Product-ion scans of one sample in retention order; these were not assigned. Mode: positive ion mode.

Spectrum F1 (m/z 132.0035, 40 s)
53.0026;4.3, 55.9348;62.2, 56.9652;19.2, 57.0815;2.4
62.9297;2.7, 71.9295;26.8, 72.9372;100.0, 78.9969;3.1
88.0217;16.6, 90.9032;10.5, 90.9477;57.1, 91.0544;3.0
93.0367;14.9, 97.0077;99.3, 99.0033;36.3, 107.9505;13.2
108.9584;18.1, 113.9637;16.2, 122.0193;65.1, 125.9611;26.5

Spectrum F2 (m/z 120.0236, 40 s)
56.9652;17.1, 65.0388;3.9, 78.9970;3.3, 84.9597;2.6
91.0544;11.5, 93.0368;2.1, 95.0491;2.9, 97.0076;100.0
120.0236;35.8

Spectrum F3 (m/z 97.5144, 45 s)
53.9395;2.7, 54.9378;2.6, 55.9347;91.4, 56.9424;5.1
56.9651;73.0, 59.9663;2.5, 70.9418;3.7, 71.9404;3.7
72.9372;100.0, 87.0041;27.4, 90.9478;52.6, 91.9229;3.3
96.0090;3.6

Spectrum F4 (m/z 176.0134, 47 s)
50.0155;8.2, 51.0234;4.5, 53.0026;9.0, 55.9347;43.1
56.9651;100.0, 57.0702;50.5, 65.0388;2.4, 71.9294;3.2
72.9371;10.2, 73.9914;12.3, 74.9754;4.7, 78.9970;2.9
88.9687;2.5, 90.9478;10.2, 92.0021;2.3, 95.0494;4.3
97.0077;52.0, 101.9323;2.9, 106.9922;4.5, 125.0026;20.0
128.9512;7.0, 136.0733;4.7, 146.9616;10.4, 158.0029;9.0
176.0132;4.7

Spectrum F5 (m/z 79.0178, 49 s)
56.9651;100.0, 63.9979;18.4, 67.5100;4.4, 76.5151;8.6
79.0213;17.9

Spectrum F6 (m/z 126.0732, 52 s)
56.9651;97.8, 71.9519;11.1, 75.0260;5.7, 79.0209;4.4
84.9597;100.0, 93.0366;49.3, 102.9702;29.0, 120.9808;15.1
126.0736;5.0

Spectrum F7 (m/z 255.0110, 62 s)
50.0155;4.1, 51.0233;8.1, 55.9347;4.7, 56.9364;2.2
56.9651;100.0, 73.9914;4.1, 74.9754;2.0, 84.9600;8.1
95.0492;13.8, 102.9705;2.2, 139.9856;2.0, 140.9998;2.4
158.0273;10.0, 203.9385;2.2, 213.9844;2.3, 214.0898;9.9
231.9952;59.5, 232.2158;2.5, 232.9285;2.9, 250.0058;59.2
250.9381;3.9, 251.0082;4.1, 255.0110;4.3

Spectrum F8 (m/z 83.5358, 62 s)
53.0026;4.3, 58.9981;22.0, 60.0218;5.2, 60.9580;3.6
62.0241;2.6, 71.0292;100.0, 72.0281;16.7, 77.0084;15.7
78.0092;3.3, 79.0061;2.9, 80.0344;42.9, 81.0330;4.2

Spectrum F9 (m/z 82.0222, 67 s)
56.9651;100.0, 58.9981;23.9, 71.0292;83.4, 77.0085;10.9
80.0344;40.5

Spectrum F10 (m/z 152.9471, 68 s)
56.9652;21.7, 87.9936;5.3, 88.9903;11.6, 91.9239;6.0
100.0247;9.3, 101.0259;25.3, 102.0218;41.9, 105.0035;12.0
106.0044;30.1, 107.0009;61.7, 120.0326;25.7, 124.0149;8.1
125.0115;10.1, 128.0188;6.5, 129.0205;53.7, 130.0167;100.0
147.0313;10.0, 148.0271;26.0

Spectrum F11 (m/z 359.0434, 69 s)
62.9820;9.8, 96.9218;12.0, 114.8931;0.8, 132.0030;6.0
134.0193;1.7, 138.0528;0.8, 146.0187;2.2, 160.0343;1.8
175.0453;0.7, 189.0610;0.7, 199.9907;9.2, 204.0241;5.8
222.8679;0.7, 226.0058;0.9, 232.8963;5.2, 243.0314;0.8
255.0330;3.6, 257.0480;3.7, 269.0487;20.2, 270.0525;2.0
287.0588;1.7, 289.2628;0.5, 301.0391;5.7, 315.0510;0.5
359.0436;100.0

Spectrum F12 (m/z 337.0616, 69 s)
62.9820;3.0, 80.9478;8.2, 82.9449;5.1, 90.9767;0.8
96.9217;0.8, 103.9842;0.7, 132.0032;15.2, 138.0525;3.1
146.0190;4.9, 160.0341;2.2, 164.0301;1.8, 175.0454;3.5
178.0087;3.4, 189.0614;0.8, 203.0773;5.3, 204.0246;7.8
217.0562;1.0, 218.9192;0.8, 221.0508;0.7, 221.0861;0.8
233.0506;1.1, 247.0663;0.8, 261.0460;2.7, 278.8926;0.8
279.0561;5.0, 290.3322;0.7, 337.0619;100.0

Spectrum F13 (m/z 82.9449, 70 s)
58.9981;12.8, 71.0291;47.5, 80.0342;8.3, 82.9449;100.0

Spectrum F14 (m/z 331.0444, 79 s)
56.9651;100.0, 71.9520;5.3, 125.1074;3.4, 164.0232;4.5
199.0754;3.8, 225.0551;6.3, 243.0646;8.6, 269.0459;4.1
287.0548;16.9, 305.0665;12.0

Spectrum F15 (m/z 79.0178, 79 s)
56.9651;100.0, 61.0109;5.6, 63.9980;25.0, 67.5101;6.9
76.5152;5.5, 79.0213;25.7

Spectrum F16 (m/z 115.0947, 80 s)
70.0652;100.0, 79.0542;2.2, 115.0948;2.5

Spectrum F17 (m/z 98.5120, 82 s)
55.9347;38.5, 56.9651;100.0, 57.9351;6.0, 71.0495;5.0
72.9372;34.1, 87.0043;6.1, 90.9479;18.6, 93.1024;5.5

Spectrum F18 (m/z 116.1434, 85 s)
53.0026;2.9, 55.0546;2.9, 56.9652;7.3, 57.0701;3.2
70.0652;100.0, 71.0686;6.4, 74.9310;5.6, 80.0575;3.8
85.1010;2.2, 93.0367;10.0, 116.1434;18.4

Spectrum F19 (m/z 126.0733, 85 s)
56.9652;100.0, 71.9520;11.4, 75.0262;5.2, 79.0212;3.8
84.9598;95.9, 93.0367;40.5, 102.9703;39.2, 120.9809;19.9
126.0733;4.1

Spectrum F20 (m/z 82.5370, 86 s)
55.0546;4.1, 56.9651;100.0, 58.9981;5.5, 60.9579;3.4
71.0292;29.9, 74.9755;3.3, 77.0083;9.6, 80.0344;13.6

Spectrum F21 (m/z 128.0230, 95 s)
55.0183;4.9, 55.0546;8.1, 55.9347;12.0, 56.9651;100.0
68.9973;39.9, 74.9753;3.2, 83.0854;3.7, 93.0367;3.7
94.0362;3.8

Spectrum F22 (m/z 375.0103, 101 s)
56.9651;100.0, 169.0354;4.5, 191.0174;8.8, 207.0128;7.3
243.0038;21.3, 261.0143;30.1, 350.0157;5.8, 375.0107;19.7

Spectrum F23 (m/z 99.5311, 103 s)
55.9347;100.0, 56.9652;96.8, 59.9902;12.1, 72.9373;79.7
87.0041;61.8, 90.9479;23.5

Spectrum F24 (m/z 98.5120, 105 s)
52.8971;5.5, 55.9347;100.0, 56.9651;70.6, 72.9372;92.0
87.0039;54.7, 90.9476;45.4, 96.0088;8.6

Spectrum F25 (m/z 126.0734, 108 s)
56.9651;100.0, 71.9520;12.3, 75.0262;7.6, 79.0211;5.6
84.9598;95.8, 85.9634;2.0, 93.0367;63.4, 95.0160;2.1
102.9704;35.5, 111.0474;2.2, 120.9809;17.6, 126.0737;5.5

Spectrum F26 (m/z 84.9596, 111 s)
53.0026;11.7, 56.9651;100.0, 71.9521;7.1, 84.9597;25.4

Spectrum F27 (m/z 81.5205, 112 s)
56.9651;100.0, 60.9580;6.3, 71.0292;5.8, 74.9753;2.1

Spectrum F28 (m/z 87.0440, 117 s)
51.9086;3.9, 55.9347;10.9, 56.9652;100.0, 69.0700;7.4
72.9372;32.5, 79.0176;4.4, 87.0445;6.5

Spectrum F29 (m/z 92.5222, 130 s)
51.9350;5.1, 51.9376;7.2, 53.0028;6.2, 56.9651;100.0
58.9611;6.4, 60.9580;57.2

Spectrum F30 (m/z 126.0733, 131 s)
56.9651;99.1, 71.9519;12.6, 75.0260;7.6, 79.0210;7.0
84.9597;100.0, 93.0367;53.7, 102.9702;35.1, 120.9808;17.0
126.0735;5.1

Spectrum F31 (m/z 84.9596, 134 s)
53.0026;15.7, 53.9981;5.6, 56.9651;100.0, 71.9519;10.9
84.9602;20.7

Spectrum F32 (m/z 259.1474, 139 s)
55.9349;5.5, 56.9651;100.0, 60.9008;5.5, 60.9580;25.0
63.9425;6.5, 68.8794;5.3, 97.0077;64.3, 102.9707;6.9
107.0405;5.6, 112.9129;5.6, 116.9665;25.4, 120.9812;8.1
172.9527;10.6, 174.9853;10.2, 183.8224;6.5, 190.8901;5.4
194.9434;43.5, 218.1513;48.7, 234.9513;42.5, 235.9517;9.8
235.9888;13.9, 236.9489;29.0, 236.9910;5.9, 248.9403;7.2
252.9626;6.8, 253.9992;13.0

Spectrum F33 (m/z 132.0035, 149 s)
53.0027;2.8, 55.9347;28.5, 56.9651;8.9, 69.0702;2.3
71.9293;9.7, 72.9372;38.9, 86.0964;100.0, 87.1000;2.5
88.0216;7.8, 90.9033;2.3, 90.9478;32.0, 93.0368;9.1
97.0077;39.4, 99.0032;13.2, 107.9504;2.0, 108.9585;6.8
113.9639;6.9, 122.0193;26.6, 125.9612;8.5

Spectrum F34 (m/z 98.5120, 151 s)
55.9347;95.8, 56.9651;94.3, 61.9845;8.0, 72.9372;100.0
81.9350;7.1, 87.0042;41.2, 90.9478;38.7

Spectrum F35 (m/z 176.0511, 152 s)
50.0155;4.3, 51.0233;4.8, 53.0026;5.0, 55.9347;20.8
56.9651;100.0, 57.0702;38.7, 61.0429;3.0, 71.0346;2.9
72.9372;4.9, 73.9914;12.4, 95.0491;4.7, 97.0078;35.8
125.0022;14.8, 146.0199;5.0, 149.0236;11.5, 176.0513;6.7

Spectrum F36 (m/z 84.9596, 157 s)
53.0026;12.2, 56.9651;100.0, 57.0133;5.4, 71.9521;19.5
84.9597;24.8

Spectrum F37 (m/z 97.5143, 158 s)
51.9542;2.1, 53.9394;3.1, 54.9379;4.9, 55.0547;4.0
55.9347;72.8, 56.0496;2.7, 56.9424;3.3, 56.9651;100.0
70.9419;5.1, 71.9403;3.3, 72.9372;91.1, 73.0708;2.2
87.0040;44.8, 90.9477;42.9, 96.0093;6.0

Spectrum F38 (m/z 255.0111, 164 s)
51.0234;12.2, 53.0391;2.8, 55.9348;2.9, 56.9651;100.0
57.0703;2.9, 72.9371;3.7, 73.9915;13.1, 95.0492;13.3
141.0004;5.8, 158.0271;5.3, 184.8216;2.8, 193.0412;3.2
213.9219;2.7, 213.9842;3.4, 214.0896;11.6, 231.9953;62.1
232.9971;3.0, 250.0059;64.9, 255.0102;4.4

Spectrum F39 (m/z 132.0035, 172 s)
53.0024;4.2, 55.9348;60.3, 56.9651;16.7, 58.0736;3.0
71.9294;23.7, 72.9372;87.6, 77.9602;3.0, 86.0964;47.3
88.0219;19.2, 90.9033;5.7, 90.9477;67.6, 91.9479;4.3
93.0367;26.9, 97.0077;100.0, 99.0033;39.6, 107.9504;16.2
108.9585;18.7, 113.9639;14.9, 114.0906;4.2, 122.0192;66.3
125.9614;28.7

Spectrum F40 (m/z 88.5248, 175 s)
55.9348;27.0, 56.9651;100.0, 72.9372;27.9, 83.9867;4.8
87.0042;7.7

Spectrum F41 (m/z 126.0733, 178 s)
56.9651;98.8, 58.0655;4.5, 71.9519;11.7, 75.0262;5.5
79.0210;5.8, 84.9597;100.0, 93.0367;53.2, 102.9703;34.4
120.9809;17.8, 126.0734;5.6

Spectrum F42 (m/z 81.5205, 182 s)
53.0026;2.1, 56.9651;100.0, 60.9580;4.9, 71.0293;5.8
74.9755;2.6, 77.0084;2.1

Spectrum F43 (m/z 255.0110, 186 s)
50.0155;4.2, 51.0233;10.3, 53.0390;3.9, 55.9347;7.4
56.9651;100.0, 57.0702;4.0, 72.9373;2.6, 73.9913;6.3
74.9754;9.0, 92.0020;5.2, 92.9861;4.2, 95.0491;12.0
141.0005;5.4, 158.0271;9.3, 166.0177;3.3, 176.9384;2.9
187.0279;3.0, 213.9230;2.7, 213.9840;3.6, 214.0894;8.7
231.9952;59.0, 232.9286;3.1, 232.9979;4.2, 236.0711;4.5
250.0058;69.2, 250.9390;2.9, 251.0085;5.6, 255.0109;8.3

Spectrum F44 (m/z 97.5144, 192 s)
53.9394;2.8, 54.9379;4.6, 55.0548;2.2, 55.9347;73.7
56.0496;2.5, 56.9424;3.6, 56.9651;100.0, 64.8864;2.3
71.9406;2.2, 72.9372;87.2, 87.0041;53.3, 88.9524;2.5
90.9475;41.5, 96.0094;11.0

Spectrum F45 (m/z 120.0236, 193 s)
50.0155;2.7, 56.9651;34.0, 58.0652;2.8, 65.0141;2.1
65.0390;2.7, 78.9971;2.7, 91.0540;19.7, 92.0578;2.7
93.0366;4.8, 95.0496;3.5, 97.0077;100.0, 120.0237;41.0

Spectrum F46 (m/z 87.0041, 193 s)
54.5316;5.5, 55.9348;10.0, 56.9651;100.0, 72.7424;6.3
72.9371;11.6

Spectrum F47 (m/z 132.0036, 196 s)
53.0026;7.2, 55.9347;59.0, 56.9651;25.0, 57.0702;4.5
71.9294;27.5, 72.9372;100.0, 78.9970;6.7, 86.0608;3.3
86.0966;33.5, 88.0216;19.8, 90.9034;14.1, 90.9477;73.8
93.0367;28.2, 97.0077;95.3, 99.0033;44.5, 107.9503;5.8
108.9581;15.7, 113.9638;19.7, 122.0192;58.1, 125.9611;24.5

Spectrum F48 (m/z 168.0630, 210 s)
50.0156;4.5, 51.0235;4.0, 53.0026;7.2, 53.0388;2.2
56.9651;100.0, 57.0703;29.7, 63.9427;14.9, 67.0545;3.6
71.9520;4.0, 73.9915;7.7, 74.9755;3.2, 81.0701;2.7
84.9597;49.4, 91.9250;2.4, 93.0372;2.3, 95.0491;3.1
102.9702;14.4, 104.0577;2.6, 115.9700;3.0, 116.9662;27.8
120.9809;8.9, 121.0843;15.3, 123.1170;2.1, 143.9967;3.1
153.8482;2.2

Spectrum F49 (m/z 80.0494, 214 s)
53.0025;2.1, 56.9651;100.0, 63.9980;10.8, 80.0495;5.7

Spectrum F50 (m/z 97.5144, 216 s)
54.9379;3.3, 55.0546;2.3, 55.9348;59.2, 56.9651;100.0
69.0336;2.1, 70.9418;2.3, 72.9372;79.8, 77.9986;2.0
87.0040;31.6, 88.9525;2.4, 90.9477;35.4, 96.0094;4.0

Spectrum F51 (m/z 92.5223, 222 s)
51.0233;3.7, 53.0026;4.2, 56.9651;40.4, 58.9609;20.8
59.9305;12.7, 59.9612;3.8, 60.9579;100.0, 62.9294;3.3
64.9550;4.5, 65.0388;8.8, 66.0420;3.4, 78.0136;2.3
78.9683;9.6, 81.0001;9.8, 81.0143;2.9

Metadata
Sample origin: Homo sapiens
Mass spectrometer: Q Exactive
Material: plasma
Clinical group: first episode psychosis
Method: 10 uL injection
Data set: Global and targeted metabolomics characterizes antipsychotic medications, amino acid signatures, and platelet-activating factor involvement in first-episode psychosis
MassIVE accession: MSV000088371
